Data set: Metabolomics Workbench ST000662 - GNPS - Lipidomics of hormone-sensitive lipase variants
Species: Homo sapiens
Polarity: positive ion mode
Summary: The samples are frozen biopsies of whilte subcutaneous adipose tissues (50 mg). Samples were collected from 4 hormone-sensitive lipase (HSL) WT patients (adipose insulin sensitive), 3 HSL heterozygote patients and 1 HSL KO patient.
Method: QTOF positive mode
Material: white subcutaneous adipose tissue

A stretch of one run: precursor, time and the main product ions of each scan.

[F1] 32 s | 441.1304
57.0364	1,
59.0628	1,
159.1199	1,
214.1815	1,
217.0223	1,
256.9607	2,
270.1888	1,
311.1580	1,
337.1030	2,
381.1241	3,
381.1811	1,
381.2072	1,
383.3075	1,
405.1960	1,
406.2715	3,
409.1883	1,
409.2125	1,
423.2898	1,
432.8285	3,
441.1329	100

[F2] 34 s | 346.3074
59.0640	100,
98.9860	14,
118.0651	16,
149.0625	5,
163.1471	4,
174.9916	8,
200.1403	6,
252.9940	5,
261.2238	5,
264.1739	13,
275.2041	4,
279.2333	20,
293.2123	5,
297.2433	7,
311.2247	10,
311.2596	6,
314.1537	6,
329.0088	21,
329.1744	8,
329.2064	5,
329.2730	6,
346.3068	72

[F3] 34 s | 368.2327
58.0704	5,
59.0653	4,
70.0726	5,
101.0607	4,
131.0860	5,
134.0956	26,
174.1183	4,
219.1494	99,
305.2098	3,
327.0099	6,
327.1918	4,
333.1997	3,
333.2757	3,
350.2693	4,
351.2178	9,
351.2426	3,
368.2320	100

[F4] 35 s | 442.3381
59.0555	14,
59.0646	9,
59.0706	18,
81.0753	11,
107.0888	8,
117.0912	8,
119.0844	15,
173.1220	8,
175.1307	14,
233.1748	15,
263.1625	9,
310.2729	5,
350.2362	11,
371.2642	8,
382.1843	6,
389.2350	6,
407.2758	6,
407.3157	27,
425.2090	9,
425.3101	100,
425.3338	5,
433.8260	30

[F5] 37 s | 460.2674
117.0708	6,
119.0847	16,
133.0655	6,
135.0793	10,
235.1833	8,
236.1846	15,
281.1500	5,
415.2066	11,
460.2740	100

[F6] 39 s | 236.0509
58.0696	15,
59.0722	6,
86.0987	100,
87.1017	95

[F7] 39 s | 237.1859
58.0688	7,
59.0718	3,
86.0986	75,
87.1017	70,
88.1045	17,
116.9685	7,
195.0355	4,
237.1869	100

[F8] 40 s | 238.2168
58.0686	6,
59.0731	5,
86.0978	81,
87.1014	100,
88.1042	37,
89.1077	7,
116.9685	9,
196.0403	5

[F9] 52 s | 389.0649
116.9687	33,
134.9790	4,
195.0363	100,
371.0543	20,
389.0656	6

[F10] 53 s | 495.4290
59.0638	18,
116.9667	1,
195.0356	4,
261.1183	1,
331.1606	1,
394.2148	1,
402.3288	2,
419.3641	1,
420.3464	2,
435.1735	2,
435.2359	1,
437.2696	1,
437.3730	24,
445.3056	2,
454.1732	1,
463.3527	2,
477.2916	1,
477.3411	1,
477.3664	2,
478.2971	1,
478.3601	1,
495.4270	100

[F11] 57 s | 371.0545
59.0643	100,
116.9680	46,
129.0577	7,
147.1192	7,
148.8877	5,
159.0139	6,
175.0158	42,
195.0365	69,
231.0773	12,
232.9810	7,
259.0709	12,
268.2651	76,
268.9496	15,
293.0030	11,
310.9972	14,
315.1360	79,
317.2880	6,
329.0054	20,
335.2975	30,
353.0486	9,
353.3074	13,
371.0569	83

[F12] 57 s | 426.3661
59.0624	48,
59.0831	4,
91.0582	4,
101.0668	3,
115.0744	3,
121.0656	3,
147.1158	5,
195.0311	2,
239.0769	6,
320.2573	21,
334.2409	3,
348.2834	21,
366.1754	8,
394.2886	14,
394.3279	11,
408.2744	15,
408.2971	3,
409.2626	6,
409.2806	4,
409.3201	23,
409.3639	8,
426.3708	100

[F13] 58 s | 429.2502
59.0642	9,
86.0978	8,
195.0374	4,
235.1809	100,
268.2616	3,
371.0555	6,
429.2506	30

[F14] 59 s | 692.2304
573.1636	4,
603.1766	3,
614.1602	4,
617.1838	9,
630.2018	5,
632.1733	78,
634.1848	6,
647.1938	8,
661.2137	3,
692.2289	100

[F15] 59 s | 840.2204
574.1658	6,
614.1578	3,
646.1863	76,
722.2446	4,
808.1921	3,
840.2177	100

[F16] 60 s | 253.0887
59.0640	45,
114.9524	3,
116.9688	77,
134.9788	6,
195.0363	100,
253.0901	10

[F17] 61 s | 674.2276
557.1688	5,
614.1815	42,
616.1779	100,
633.1740	4,
674.2310	33

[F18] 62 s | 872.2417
633.1822	5,
646.1899	13,
662.2245	6,
678.2155	92,
840.2214	4,
872.2443	100

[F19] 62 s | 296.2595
57.0747	5,
116.9675	5,
121.0286	5,
149.0236	100,
195.0355	6,
205.0857	12,
238.0903	4,
261.2194	4,
279.1600	19,
279.2318	7,
296.2589	11

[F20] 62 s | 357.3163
59.0641	100,
59.0868	6,
81.0725	4,
121.1010	4,
149.0220	7,
179.1083	5,
195.0379	5,
255.9799	6,
256.9630	14,
274.9719	10,
293.2145	3,
321.2155	10,
321.2992	4,
339.2245	4,
339.2518	5,
340.1866	7

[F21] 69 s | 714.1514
520.3397	8,
610.1386	13,
654.1261	100,
672.1370	14,
714.1500	68

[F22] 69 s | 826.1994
557.1616	3,
614.1678	5,
616.1752	32,
631.1714	3,
632.1727	91,
808.1898	3,
826.2018	100

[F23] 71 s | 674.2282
557.1655	5,
614.1826	37,
616.1774	100,
674.2283	24

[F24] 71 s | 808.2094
555.1716	3,
614.1820	85,
616.1772	11,
808.2114	100

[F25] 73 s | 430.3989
59.0633	23,
235.1788	9,
236.1847	20,
311.2937	4,
333.3046	4,
350.3305	4,
355.1848	11,
371.1732	3,
385.1865	5,
395.3173	3,
399.2024	5,
400.2379	3,
412.2855	7,
413.9237	3,
415.2390	100,
430.3979	33

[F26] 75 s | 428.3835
59.0645	47,
59.0892	2,
126.0951	2,
195.0373	5,
324.8191	5,
346.2725	4,
361.2745	3,
392.2789	1,
393.3357	1,
410.2823	3,
411.3510	3,
428.3857	100

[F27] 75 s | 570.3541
125.0025	8,
146.9814	35,
177.1085	5,
184.0729	55,
227.2004	87,
365.2712	34,
365.2954	3,
371.2251	5,
387.2513	29,
443.2559	17,
465.2402	28,
511.2433	100,
524.3159	4,
535.3799	6,
552.3462	4,
553.3952	42,
553.4377	11,
568.5153	4,
568.5457	4

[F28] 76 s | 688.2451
628.1975	22,
630.1932	100,
688.2477	19

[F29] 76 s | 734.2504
616.1778	100,
630.1915	43,
674.2286	22,
688.2460	4,
734.2523	13

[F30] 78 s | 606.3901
184.0740	55,
477.3374	5,
545.2093	4,
546.6150	7,
548.3340	100,
568.2294	4,
588.3492	4,
589.3842	7,
606.3889	66

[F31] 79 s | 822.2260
628.1972	96,
630.1943	10,
822.2249	100

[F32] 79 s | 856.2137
600.1730	6,
616.1927	4,
618.1946	3,
619.1578	5,
629.1898	3,
630.1959	22,
631.1807	4,
632.2018	3,
633.1783	17,
634.1841	6,
644.1769	6,
646.1960	5,
652.1698	7,
662.1857	98,
678.1785	6,
796.4646	4,
824.2206	4,
838.2054	16,
856.2201	100

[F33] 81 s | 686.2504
569.1873	5,
628.1978	100,
631.2090	5,
668.1462	5,
686.2497	20

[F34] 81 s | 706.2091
573.1594	3,
618.1872	4,
628.1848	9,
630.1919	41,
632.1621	3,
646.1883	100,
648.1956	9,
688.2468	6,
706.2181	19

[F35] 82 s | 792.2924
598.1666	10,
630.1928	100,
632.1848	4,
688.2460	16,
792.2968	12

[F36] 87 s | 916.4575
616.1780	4,
630.1938	100,
638.1604	3,
688.2468	16,
916.4573	15

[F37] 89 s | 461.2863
59.0638	86,
195.0361	10,
232.9832	7,
267.1667	4,
317.1875	3,
401.1093	3,
401.2289	3,
443.2316	4,
444.3306	16,
461.2862	100

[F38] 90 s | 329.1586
60.0786	13,
98.9884	24,
111.0056	38,
129.0161	41,
131.0891	14,
139.0010	14,
157.0150	38,
181.0927	22,
185.0841	50,
186.1134	17,
187.1121	47,
193.0499	82,
193.0601	11,
195.0341	11,
213.0808	12,
232.9803	15,
270.1462	13,
292.9931	14,
311.2348	100,
312.1483	21,
312.1588	79,
329.1549	51

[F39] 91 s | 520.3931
57.0363	7,
59.0534	17,
87.0498	5,
108.0856	8,
117.0910	21,
157.1223	5,
175.1332	23,
184.0726	23,
204.1569	7,
233.1734	17,
251.1891	6,
291.2130	14,
309.2305	10,
407.3105	15,
425.3084	10,
460.1749	5,
483.3564	13,
498.3700	9,
503.3043	7,
503.3696	30,
511.8817	70,
520.3999	100

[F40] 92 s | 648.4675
133.0862	3,
165.0902	3,
184.0733	3,
305.2466	5,
349.2697	2,
491.2863	2,
498.1518	9,
499.1535	7,
543.1418	4,
544.1544	3,
557.1637	33,
560.1464	2,
561.1518	2,
586.2024	3,
588.1848	4,
589.1614	4,
616.1774	32,
619.1622	12,
630.1875	4,
631.2001	8,
631.4361	14,
648.4686	100

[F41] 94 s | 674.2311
557.1640	5,
614.1815	32,
616.1781	100,
674.2289	21

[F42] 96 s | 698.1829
521.1372	10,
594.1660	17,
638.1592	100,
656.1673	11,
698.1802	44

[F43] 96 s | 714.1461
610.1398	6,
654.1236	100,
672.1411	16,
714.1463	80

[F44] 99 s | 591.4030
59.0641	11,
195.0387	6,
511.4419	9,
533.3494	100,
574.4064	3,
591.4062	60

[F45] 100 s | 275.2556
57.0720	7,
59.0551	5,
71.0895	35,
93.0782	6,
98.9744	33,
131.0828	18,
147.1088	11,
149.0563	8,
154.9318	17,
171.0892	12,
191.1773	13,
192.9299	17,
214.9545	18,
219.1787	14,
233.1368	10,
256.9637	100,
256.9880	10,
257.1543	15,
257.2260	64,
258.1358	10,
258.1517	25,
275.2525	51

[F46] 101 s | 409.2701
59.0651	23,
59.0773	3,
69.0707	4,
111.1162	4,
112.9990	14,
116.9692	13,
121.0989	5,
149.0216	8,
151.0296	7,
169.0247	100,
175.1511	7,
195.0366	50,
215.2581	8,
224.1403	4,
297.2557	10,
308.1492	20,
335.2709	8,
347.1170	5,
368.2185	8,
377.3142	8,
391.2097	29,
392.2838	8

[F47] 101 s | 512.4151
89.0621	5,
133.0851	8,
177.1129	5,
184.0730	33,
185.0769	13,
186.0766	12,
221.1387	3,
257.2526	2,
301.2743	3,
307.1134	2,
327.2026	6,
327.2853	2,
407.3409	2,
452.1784	2,
454.3350	3,
494.3472	4,
494.3789	2,
495.3878	52,
512.4144	100

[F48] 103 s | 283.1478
69.0719	4,
96.9503	7,
98.9858	6,
114.9614	100,
127.0891	4,
135.1153	5,
140.0090	5,
140.0799	4,
149.1333	4,
154.0891	4,
171.0242	29,
179.0110	4,
182.0811	11,
185.0977	4,
195.0334	5,
199.1484	6,
213.1306	9,
223.1064	4,
227.0867	22,
247.2399	6,
265.2526	6,
283.1490	24

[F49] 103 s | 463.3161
59.0649	45,
59.0809	13,
84.0845	8,
157.0953	8,
189.1242	11,
193.0132	9,
195.0363	17,
278.1516	21,
341.0191	12,
343.1985	100,
383.3114	37,
389.1782	12,
389.1950	4,
403.2290	21,
403.2849	13,
428.3222	33,
445.3639	18,
448.2332	18

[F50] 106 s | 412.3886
59.0640	79,
59.0848	4,
84.0834	3,
137.0567	4,
163.0753	5,
191.1082	4,
217.0163	5,
218.0217	7,
232.9833	4,
237.1731	3,
265.1843	5,
293.0019	3,
311.2173	4,
353.2375	3,
377.3055	10,
395.2133	3,
395.2564	3,
395.3149	100,
412.3897	77

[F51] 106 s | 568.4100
184.0732	42,
374.3159	3,
488.3446	6,
492.3459	3,
507.2231	5,
510.2992	3,
510.3562	100,
568.4108	29

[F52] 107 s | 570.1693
133.0853	1,
371.2274	1,
376.2875	1,
376.3173	4,
497.1509	1,
510.1626	1,
511.1595	17,
512.3669	1,
553.4378	3,
555.1504	1,
568.3848	1,
570.1714	100

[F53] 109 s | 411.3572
59.0638	14,
217.0174	100,
319.1884	4,
411.3581	45

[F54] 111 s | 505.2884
59.0616	2,
109.1002	3,
195.0352	12,
217.0159	9,
232.9839	4,
311.2550	64,
401.2310	12,
445.1969	3,
445.2281	2,
445.2688	13,
446.2697	24,
447.3554	3,
464.2186	3,
505.2944	100

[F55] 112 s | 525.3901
59.0641	30,
184.0747	3,
193.0227	1,
331.1957	2,
340.2899	1,
421.1755	1,
435.2884	2,
438.2874	1,
465.0989	1,
465.2151	1,
467.3727	1,
493.4017	2,
516.3771	1,
516.8643	3,
517.3630	3,
525.3906	100

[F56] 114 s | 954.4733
616.1778	100,
674.2294	32,
954.4727	19

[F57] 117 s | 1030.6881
104.1091	2,
492.3428	1,
510.3559	3,
524.3648	1,
532.3361	3,
533.3485	1,
622.1850	1,
622.2408	1,
776.0021	1,
836.3312	1,
927.4573	1,
952.5931	1,
1019.7093	3,
1027.3820	1,
1027.4193	2,
1030.6929	100

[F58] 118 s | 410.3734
57.0732	7,
59.0641	77,
71.0878	7,
149.0239	6,
151.0754	14,
152.0793	7,
163.0753	5,
165.0907	11,
166.0948	9,
177.0912	9,
178.0939	8,
191.1070	5,
192.1098	5,
266.1834	6,
280.2001	6,
294.2143	6,
308.2313	5,
322.2475	7,
336.2613	6,
374.3136	8,
392.3242	10,
410.3731	100

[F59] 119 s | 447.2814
59.0631	2,
116.9680	2,
147.0475	1,
195.0355	14,
253.0898	8,
253.1703	1,
267.1639	1,
355.2639	1,
357.2864	4,
371.0474	1,
385.2808	4,
389.0633	2,
403.2897	17,
406.2359	1,
412.3170	1,
421.3030	2,
429.2644	2,
429.3394	1,
447.2859	100

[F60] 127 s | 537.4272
59.0641	39,
195.0367	11,
259.0644	3,
281.0473	4,
282.0545	3,
343.1770	3,
411.1718	7,
455.1744	3,
475.2447	3,
477.1344	2,
477.1843	8,
477.2437	6,
477.2874	4,
479.3587	4,
493.1764	5,
493.2067	3,
505.3581	4,
519.2153	4,
519.3087	4,
520.1226	3,
535.7164	3,
537.4263	100

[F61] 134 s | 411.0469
217.0178	100,
411.0479	20

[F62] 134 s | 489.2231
146.8783	2,
148.8875	6,
195.0356	2,
232.9824	42,
237.0846	1,
250.9902	2,
295.1950	7,
319.1897	3,
387.1171	2,
429.1800	1,
429.2057	2,
429.2318	1,
443.2211	1,
443.2404	1,
458.2611	2,
489.2232	100

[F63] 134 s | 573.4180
116.9664	2,
134.9779	1,
195.0349	15,
217.0197	5,
256.9628	1,
378.2536	4,
379.2708	2,
379.3026	5,
431.9901	2,
453.1860	25,
471.1831	3,
471.2063	4,
511.2035	2,
513.2111	10,
513.3378	1,
531.1383	3,
555.2295	2,
571.5800	2,
573.4197	100
